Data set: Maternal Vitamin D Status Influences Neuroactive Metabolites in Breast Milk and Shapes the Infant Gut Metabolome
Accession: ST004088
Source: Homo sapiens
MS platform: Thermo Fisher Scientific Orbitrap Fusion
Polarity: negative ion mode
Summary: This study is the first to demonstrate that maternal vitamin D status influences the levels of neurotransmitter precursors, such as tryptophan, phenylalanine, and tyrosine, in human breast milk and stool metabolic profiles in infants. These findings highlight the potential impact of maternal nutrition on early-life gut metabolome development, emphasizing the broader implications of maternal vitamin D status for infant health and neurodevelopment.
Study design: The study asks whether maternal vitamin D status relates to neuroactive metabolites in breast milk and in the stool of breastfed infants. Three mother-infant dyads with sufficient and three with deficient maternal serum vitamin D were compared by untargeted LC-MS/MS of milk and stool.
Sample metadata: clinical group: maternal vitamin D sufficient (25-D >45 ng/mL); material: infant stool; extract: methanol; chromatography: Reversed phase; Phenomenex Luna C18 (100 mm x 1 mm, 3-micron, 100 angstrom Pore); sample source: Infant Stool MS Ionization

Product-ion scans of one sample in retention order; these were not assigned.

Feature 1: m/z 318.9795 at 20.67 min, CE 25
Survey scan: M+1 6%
<mz_array>97.894 115.087 118.992 164.913 168.989 169.993 201.071 202.045 202.050 202.079 202.101 202.107 202.115 202.887 264.950 318.980</mz_array>
<intensity_array>1.1 1.2 40.1 1.2 100.0 4.2 1.3 4.5 4.9 99.7 11.0 4.7 2.8 2.0 1.1 77.2</intensity_array>

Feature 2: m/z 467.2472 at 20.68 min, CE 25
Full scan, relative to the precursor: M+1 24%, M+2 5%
<mz_array>96.960 202.079 202.101 202.107 202.114 202.879 202.889 243.160 424.004 467.248</mz_array>
<intensity_array>1.5 100.0 11.9 4.3 3.4 1.2 2.1 1.0 1.0 30.1</intensity_array>

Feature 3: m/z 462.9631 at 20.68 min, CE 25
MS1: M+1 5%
<mz_array>144.932 150.939 168.989 201.071 201.973 202.044 202.050 202.079 202.101 202.107 202.114 202.888 218.986 418.974</mz_array>
<intensity_array>1.1 2.1 1.6 1.2 1.2 3.8 6.2 100.0 10.2 4.6 2.3 2.9 1.8 2.6</intensity_array>

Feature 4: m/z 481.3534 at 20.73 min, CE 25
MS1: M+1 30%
<mz_array>201.071 202.044 202.050 202.079 202.101 202.107 202.886 481.355</mz_array>
<intensity_array>1.9 4.5 7.0 100.0 9.8 4.2 1.1 3.6</intensity_array>

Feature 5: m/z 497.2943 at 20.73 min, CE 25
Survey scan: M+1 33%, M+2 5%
<mz_array>96.960 201.071 202.044 202.050 202.079 202.101 202.107 202.887 497.296</mz_array>
<intensity_array>1.6 1.5 3.8 6.8 100.0 9.9 3.7 1.3 20.4</intensity_array>

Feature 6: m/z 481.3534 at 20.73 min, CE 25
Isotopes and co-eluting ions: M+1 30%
<mz_array>150.907 150.937 175.094 201.071 202.043 202.079 202.101 202.108 202.120 202.126 202.889 427.786</mz_array>
<intensity_array>1.0 1.6 1.2 1.5 5.4 100.0 10.1 5.4 1.6 1.2 2.5 1.1</intensity_array>

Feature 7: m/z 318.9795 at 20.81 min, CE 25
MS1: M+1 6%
<mz_array>118.992 168.989 169.993 201.071 202.001 202.079 202.101 202.107 202.114 318.980</mz_array>
<intensity_array>36.3 100.0 1.6 1.2 1.7 63.6 6.9 3.0 2.2 80.3</intensity_array>

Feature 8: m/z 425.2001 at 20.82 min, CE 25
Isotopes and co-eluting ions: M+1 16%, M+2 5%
<mz_array>96.960 150.936 202.050 202.079 202.101 202.114 202.126 425.201</mz_array>
<intensity_array>2.9 1.4 8.0 100.0 10.4 2.3 1.1 13.0</intensity_array>

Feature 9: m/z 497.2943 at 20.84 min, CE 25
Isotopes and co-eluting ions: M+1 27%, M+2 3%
<mz_array>96.960 202.079 202.101 202.107 202.114 202.887 497.295</mz_array>
<intensity_array>4.2 100.0 11.3 5.0 3.2 3.0 32.0</intensity_array>

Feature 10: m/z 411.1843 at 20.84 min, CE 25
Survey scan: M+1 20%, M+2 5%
<mz_array>75.037 96.960 150.939 150.955 201.071 202.050 202.079 202.101 202.114 202.887 411.185</mz_array>
<intensity_array>1.0 6.6 1.4 1.2 2.1 7.9 100.0 10.2 2.5 3.8 9.5</intensity_array>

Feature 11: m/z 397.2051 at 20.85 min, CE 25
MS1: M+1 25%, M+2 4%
<mz_array>96.960 182.982 183.218 201.958 202.032 202.045 202.050 202.079 202.101 202.107 202.114 202.133 202.888 397.205</mz_array>
<intensity_array>12.2 1.1 1.0 1.3 2.3 3.1 5.7 100.0 11.7 5.1 3.2 1.6 2.9 47.0</intensity_array>

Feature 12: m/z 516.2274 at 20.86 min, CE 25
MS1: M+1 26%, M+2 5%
<mz_array>150.939 201.071 201.962 201.973 202.079 202.101 202.107 202.890 498.217 516.229</mz_array>
<intensity_array>1.9 1.9 1.3 1.6 100.0 10.4 4.9 2.2 1.9 18.5</intensity_array>

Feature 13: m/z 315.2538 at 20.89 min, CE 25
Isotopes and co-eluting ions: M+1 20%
<mz_array>201.071 201.957 202.033 202.036 202.044 202.050 202.079 202.101 202.114 202.119 202.888 240.940 248.955 285.139 315.254</mz_array>
<intensity_array>1.3 1.1 2.0 3.0 5.5 7.7 100.0 11.9 1.5 1.7 2.9 1.1 1.1 1.1 16.0</intensity_array>

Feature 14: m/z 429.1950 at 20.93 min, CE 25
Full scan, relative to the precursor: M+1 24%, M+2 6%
<mz_array>96.960 175.953 201.071 202.039 202.042 202.079 202.101 202.107 202.114 202.178 202.887 429.196</mz_array>
<intensity_array>2.4 1.0 1.1 2.4 1.3 100.0 11.1 5.0 3.7 1.0 2.8 39.5</intensity_array>

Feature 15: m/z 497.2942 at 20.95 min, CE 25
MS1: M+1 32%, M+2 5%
<mz_array>96.960 150.939 201.071 202.050 202.079 202.101 202.114 202.889</mz_array>
<intensity_array>4.8 1.3 1.1 6.4 100.0 10.1 2.7 3.1</intensity_array>

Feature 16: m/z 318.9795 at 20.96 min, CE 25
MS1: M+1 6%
<mz_array>118.992 168.989 169.993 201.071 202.079 202.096 202.101 202.107 202.114 202.889 318.980</mz_array>
<intensity_array>39.1 92.8 1.4 1.3 63.8 8.3 7.0 3.2 2.2 1.1 100.0</intensity_array>

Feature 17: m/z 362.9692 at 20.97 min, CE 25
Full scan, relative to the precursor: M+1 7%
<mz_array>109.021 118.992 126.943 168.989 202.079 202.101 202.107 202.114 202.889 318.980 319.002 319.982 362.969</mz_array>
<intensity_array>1.1 18.1 1.0 54.6 100.0 9.0 4.9 3.8 2.0 56.3 1.4 2.2 1.2</intensity_array>

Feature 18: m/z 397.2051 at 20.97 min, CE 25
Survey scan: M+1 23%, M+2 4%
<mz_array>96.960 201.071 202.050 202.079 202.101 202.107 202.114 202.889 397.206</mz_array>
<intensity_array>17.5 1.4 6.5 100.0 11.4 5.3 4.2 2.5 56.5</intensity_array>

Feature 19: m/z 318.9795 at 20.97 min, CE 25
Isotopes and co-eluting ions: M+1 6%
<mz_array>118.992 150.911 150.934 150.943 150.975 168.989 169.993 201.071 202.079 202.101 202.107 202.114 202.126 202.886 318.980</mz_array>
<intensity_array>34.3 1.1 1.3 1.4 1.2 86.2 3.8 1.2 100.0 11.9 5.5 1.9 1.5 2.9 68.2</intensity_array>

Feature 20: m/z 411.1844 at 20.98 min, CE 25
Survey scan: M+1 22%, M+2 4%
<mz_array>96.960 201.071 202.044 202.050 202.079 202.101 202.108 202.120 202.133 202.886 411.185</mz_array>
<intensity_array>10.4 1.4 6.4 7.3 100.0 9.3 3.7 2.2 1.2 2.0 15.9</intensity_array>

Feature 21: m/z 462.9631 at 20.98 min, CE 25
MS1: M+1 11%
<mz_array>150.938 168.989 202.044 202.050 202.079 202.101 202.107 202.119 202.183 202.886 218.986 401.307 418.975 419.317</mz_array>
<intensity_array>1.6 1.9 4.9 7.2 100.0 11.4 4.3 1.7 1.0 1.9 2.7 2.7 4.0 2.3</intensity_array>

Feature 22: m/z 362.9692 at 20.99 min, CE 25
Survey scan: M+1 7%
<mz_array>88.085 118.992 137.846 168.989 169.993 201.981 202.050 202.079 202.101 202.107 202.114 202.119 202.888 231.111 318.980 319.983</mz_array>
<intensity_array>1.0 12.5 1.3 39.7 1.7 1.4 3.8 100.0 11.6 6.1 1.7 1.5 1.7 1.1 42.4 4.0</intensity_array>

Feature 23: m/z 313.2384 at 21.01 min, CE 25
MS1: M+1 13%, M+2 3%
<mz_array>61.923 80.904 89.865 127.113 141.873 150.935 150.941 185.118 199.134 201.071 201.955 202.079 202.101 202.114 202.887 233.774 295.228 313.239</mz_array>
<intensity_array>1.2 1.0 1.1 1.1 1.0 1.7 1.9 3.8 2.9 1.3 1.0 100.0 10.7 3.2 2.7 1.1 8.5 2.4</intensity_array>

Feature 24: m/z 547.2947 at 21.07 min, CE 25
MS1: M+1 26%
<mz_array>201.071 202.043 202.079 202.101 202.108 202.120 202.886 547.297</mz_array>
<intensity_array>1.5 5.4 100.0 9.9 5.2 1.3 2.0 9.7</intensity_array>

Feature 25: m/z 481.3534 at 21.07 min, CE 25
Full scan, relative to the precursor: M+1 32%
<mz_array>76.915 202.038 202.079 202.101 202.107 202.888 223.783</mz_array>
<intensity_array>1.1 2.5 100.0 10.5 4.7 1.4 1.1</intensity_array>

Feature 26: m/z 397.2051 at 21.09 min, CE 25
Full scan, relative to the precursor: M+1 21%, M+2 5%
<mz_array>96.960 147.054 150.935 150.941 201.071 202.032 202.079 202.101 202.108 202.113 202.888 227.917 397.206</mz_array>
<intensity_array>19.4 1.0 1.6 1.8 1.5 2.5 100.0 12.0 4.8 3.3 1.6 1.0 60.8</intensity_array>

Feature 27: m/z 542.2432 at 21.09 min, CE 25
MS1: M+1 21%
<mz_array>96.960 165.033 202.050 202.079 202.101 202.107 202.114 202.887 204.255 462.284 542.246</mz_array>
<intensity_array>2.5 1.1 7.5 100.0 9.8 3.7 3.0 2.7 1.0 1.0 11.1</intensity_array>

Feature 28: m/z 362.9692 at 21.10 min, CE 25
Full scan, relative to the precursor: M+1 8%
<mz_array>75.013 112.952 118.992 168.989 169.993 201.071 202.079 202.101 202.107 202.114 202.125 202.889 299.979 318.958 318.980 319.983</mz_array>
<intensity_array>1.1 1.1 20.4 60.4 1.8 1.5 100.0 10.8 4.7 4.5 1.2 2.5 1.1 1.5 66.1 4.4</intensity_array>

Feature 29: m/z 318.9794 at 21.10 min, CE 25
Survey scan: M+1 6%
<mz_array>118.992 168.989 169.993 202.032 202.050 202.079 202.101 202.107 202.114 202.120 318.980</mz_array>
<intensity_array>41.6 100.0 1.4 2.1 5.5 67.8 8.1 2.9 2.5 1.1 82.1</intensity_array>

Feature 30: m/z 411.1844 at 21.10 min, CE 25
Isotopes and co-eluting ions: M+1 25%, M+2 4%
<mz_array>96.960 150.939 202.044 202.079 202.101 202.107 202.114 202.120 411.185</mz_array>
<intensity_array>8.4 1.4 5.7 100.0 9.1 4.7 1.2 1.9 19.9</intensity_array>

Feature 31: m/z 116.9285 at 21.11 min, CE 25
<mz_array>71.050 73.029 77.015 99.009 99.925 101.888 116.928</mz_array>
<intensity_array>1.7 11.7 0.8 1.2 51.1 0.9 100.0</intensity_array>

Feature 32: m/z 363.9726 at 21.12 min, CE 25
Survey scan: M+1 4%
<mz_array>118.992 168.989 169.993 201.070 202.079 202.101 202.107 202.114 202.119 202.200 202.888 253.147 318.980 319.983</mz_array>
<intensity_array>12.0 39.0 1.5 1.3 100.0 10.9 6.0 2.1 1.7 1.2 3.8 1.0 30.5 2.3</intensity_array>

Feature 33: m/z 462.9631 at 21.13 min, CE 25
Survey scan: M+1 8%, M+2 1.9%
<mz_array>70.912 168.989 201.071 202.079 202.101 202.108 218.987</mz_array>
<intensity_array>1.0 2.2 1.8 100.0 10.8 4.6 1.7</intensity_array>

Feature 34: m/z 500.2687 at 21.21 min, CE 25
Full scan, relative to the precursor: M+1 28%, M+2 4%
<mz_array>201.071 202.050 202.079 202.101 202.107 202.114 454.151 500.269</mz_array>
<intensity_array>1.3 8.1 100.0 8.9 3.5 3.0 1.3 87.1</intensity_array>

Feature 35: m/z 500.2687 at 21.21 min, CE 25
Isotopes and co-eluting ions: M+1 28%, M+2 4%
<mz_array>150.935 150.941 202.039 202.043 202.050 202.079 202.101 202.108 202.113 202.888 208.191 280.100 456.151 500.269</mz_array>
<intensity_array>1.2 1.4 2.5 3.1 6.2 100.0 8.5 3.9 3.4 1.7 1.1 1.0 1.2 36.5</intensity_array>

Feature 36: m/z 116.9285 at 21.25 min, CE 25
<mz_array>73.029 84.990 99.008 99.067 99.925 116.928</mz_array>
<intensity_array>13.1 0.8 0.9 0.9 53.0 100.0</intensity_array>

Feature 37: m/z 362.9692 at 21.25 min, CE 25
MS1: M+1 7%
<mz_array>118.992 150.934 150.943 168.989 202.044 202.050 202.079 202.101 202.107 202.888 318.980 319.001 319.982</mz_array>
<intensity_array>13.0 1.5 1.3 36.5 4.0 6.3 100.0 9.4 4.5 1.4 43.0 1.7 2.7</intensity_array>

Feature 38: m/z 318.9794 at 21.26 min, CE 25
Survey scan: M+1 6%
<mz_array>78.085 118.992 119.036 119.996 134.166 168.989 169.993 201.071 202.079 202.101 202.107 202.114 202.888 247.177 255.011 318.980</mz_array>
<intensity_array>1.1 36.8 1.1 1.1 1.2 92.4 3.5 1.7 100.0 11.0 5.0 2.0 2.5 1.2 1.2 70.9</intensity_array>

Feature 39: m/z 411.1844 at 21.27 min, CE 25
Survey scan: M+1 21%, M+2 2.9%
<mz_array>96.960 145.909 201.071 202.044 202.079 202.101 202.107 202.120 202.888 411.185</mz_array>
<intensity_array>7.2 1.0 1.0 5.7 100.0 11.7 3.7 2.0 1.7 4.4</intensity_array>

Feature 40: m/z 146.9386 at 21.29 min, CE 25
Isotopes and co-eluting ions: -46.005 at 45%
<mz_array>58.959 78.044 85.032 102.949</mz_array>
<intensity_array>100.0 52.7 56.6 71.7</intensity_array>
